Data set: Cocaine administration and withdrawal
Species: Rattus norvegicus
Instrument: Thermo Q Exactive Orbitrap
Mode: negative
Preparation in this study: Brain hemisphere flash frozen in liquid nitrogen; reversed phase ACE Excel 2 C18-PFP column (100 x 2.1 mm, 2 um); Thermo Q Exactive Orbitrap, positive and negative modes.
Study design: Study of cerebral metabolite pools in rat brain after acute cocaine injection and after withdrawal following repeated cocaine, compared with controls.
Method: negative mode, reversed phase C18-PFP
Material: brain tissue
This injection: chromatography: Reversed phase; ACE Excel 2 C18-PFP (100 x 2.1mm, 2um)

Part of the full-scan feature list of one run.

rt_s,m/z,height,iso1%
41,498.0,1.2e4,-
41,130.1,3.8e4,-
41,285.0,3.1e4,-
41,125.0,2.8e4,-
41,358.1,2.7e4,-
41,406.0,2.6e4,-
41,409.9,2.5e4,-
41,387.0,2.3e4,-
41,566.0,2.2e4,-
41,328.1,2.1e4,-
41,801.6,2.0e4,-
41,232.1,2.0e4,-
41,539.8,2.0e4,-
41,559.8,2.0e4,-
41,553.8,1.8e4,-
41,148.1,1.5e4,-
41,122.1,1.5e4,-
41,851.0,1.4e4,-
41,265.0,1.3e4,-
41,196.9,1.2e4,-
41,436.9,3.6e4,-
41,337.0,3.4e4,-
41,331.1,2.9e4,-
41,321.0,2.9e4,-
41,219.0,2.3e4,-
41,303.1,2.0e4,-
41,171.1,1.9e4,-
41,211.1,1.9e4,-
41,85.0,9.1e3,-
42,228.1,3.6e4,-
42,277.1,3.4e4,-
42,151.1,3.2e4,-
42,257.1,2.3e4,-
42,209.1,2.3e4,-
42,274.1,2.2e4,-
42,391.1,2.1e4,-
42,231.1,2.0e4,-
42,141.1,7.8e3,-
42,132.1,7.3e3,-
42,99.0,7.0e3,-
42,354.0,3.5e4,-
42,338.1,3.5e4,-
42,103.1,2.6e4,-
42,267.0,2.5e4,-
42,379.0,2.5e4,-
42,363.0,2.2e4,-
42,121.1,2.2e4,-
42,194.0,1.6e4,-
42,109.1,1.3e4,-
42,133.0,1.2e4,-
42,177.1,1.2e4,-
42,264.0,1.0e4,-
43,552.9,2.3e4,-
43,690.0,1.4e4,-
43,912.7,9.2e3,-
43,448.2,6.1e3,-
43,730.8,5.6e3,-
43,540.7,3.6e4,-
43,638.2,5.8e3,-
43,708.5,3.3e4,-
43,922.7,1.2e4,-
43,514.3,1.1e4,-
43,96.2,6.3e3,-
44,670.9,2.5e4,23
44,948.8,2.2e4,-
44,176.1,1.2e4,-
44,617.6,8.2e3,-
44,856.1,7.7e3,-
44,543.3,7.4e3,-
44,371.1,6.3e3,-
44,600.4,6.1e3,-
44,539.0,5.9e3,-
44,635.4,5.5e3,-
44,425.0,3.4e4,31
44,877.0,2.7e4,73
44,618.2,2.3e4,-
44,884.2,2.2e4,-
44,644.3,2.1e4,29
44,631.2,1.5e4,31
44,980.1,1.5e4,42
44,875.8,1.2e4,-
44,710.0,1.2e4,-
44,695.8,1.1e4,-
44,812.0,1.1e4,-
44,942.0,1.1e4,-
44,256.2,9.4e3,-
44,961.2,9.2e3,-
44,970.1,8.7e3,-
44,779.2,6.9e3,-
44,967.0,5.9e3,-
44,857.9,5.7e3,-
45,323.1,3.7e4,-
45,870.1,3.4e4,32
45,164.0,3.3e4,-
45,818.2,2.8e4,42
45,986.2,2.6e4,63
45,546.9,1.9e4,-
45,702.0,1.8e4,-
45,434.9,1.5e4,-
45,423.2,1.5e4,-
45,972.9,1.4e4,56
45,387.1,1.3e4,-
45,207.2,1.1e4,-
45,805.1,1.1e4,-
45,412.2,1.0e4,-
45,523.1,1.0e4,-
45,767.2,9.7e3,-
45,976.1,9.2e3,37
45,801.3,7.9e3,-
45,490.9,7.9e3,-
45,458.0,7.8e3,46
45,356.2,7.4e3,-
45,968.0,6.9e3,-
45,281.0,2.9e4,-
45,608.9,2.6e4,38
45,992.0,2.1e4,-
45,697.0,1.7e4,36
45,611.2,1.6e4,-
45,456.0,1.5e4,21
45,598.3,1.3e4,-
45,97.0,1.0e4,-
45,206.1,9.5e3,-
45,431.2,9.1e3,-
45,720.4,7.4e3,-
45,563.0,6.3e3,-
46,129.0,3.1e4,-
46,354.1,2.4e4,-
46,180.1,1.2e4,-
46,313.2,1.0e4,-
46,350.2,6.9e3,-
46,484.4,6.7e3,-
46,362.1,2.7e4,-
46,844.9,2.0e4,-
46,220.1,6.7e3,-
46,606.0,3.7e4,26
46,233.1,1.7e4,-
46,485.0,1.7e4,30
46,386.8,1.4e4,-
46,159.1,1.4e4,-
47,225.1,1.9e4,-
47,419.1,5.4e3,-
47,174.1,2.8e4,12
47,144.1,2.5e4,-
47,367.1,1.1e4,-
47,538.2,5.5e3,-
48,188.1,1.3e4,-
48,242.1,8.9e3,-
48,648.1,7.8e3,63
48,374.2,7.5e3,-
48,160.1,3.5e4,-
48,365.1,2.1e4,-
48,413.9,1.7e4,-
48,372.0,1.5e4,37
48,278.1,1.4e4,-
48,299.2,1.2e4,27
48,305.0,1.1e4,-
48,274.1,1.1e4,-
48,251.2,1.1e4,-
48,527.1,9.4e3,-
48,529.0,8.3e3,-
48,528.0,7.9e3,-
48,706.0,7.7e3,-
48,259.2,7.7e3,30
48,443.0,6.5e3,-
48,493.0,6.5e3,-
48,442.2,6.3e3,-
48,275.1,6.0e3,20
49,756.7,2.1e4,17
49,239.2,1.7e4,24
49,187.1,1.3e4,-
49,299.1,1.3e4,24
49,469.2,1.0e4,-
49,351.1,9.8e3,-
49,441.1,9.2e3,-
49,216.1,8.5e3,-
49,267.1,8.0e3,-
49,196.1,7.7e3,-
49,407.4,6.7e3,-
49,217.2,6.2e3,-
49,470.1,6.0e3,-
49,296.1,5.9e3,-
50,335.1,2.5e4,21
50,771.1,1.3e4,36
50,396.1,8.8e3,-
50,839.2,8.5e3,37
50,602.2,6.7e3,-
50,691.2,6.6e3,-
50,130.0,6.0e3,-
50,256.2,2.3e4,16
50,658.1,2.0e4,34
50,132.1,1.1e4,-
50,146.0,6.4e3,-
51,549.0,1.9e4,23
51,844.9,9.0e3,-
51,425.0,2.9e4,-
51,383.2,2.3e4,24
51,601.2,1.7e4,-
51,705.1,7.9e3,-
51,201.1,7.2e3,-
51,892.8,2.1e4,33
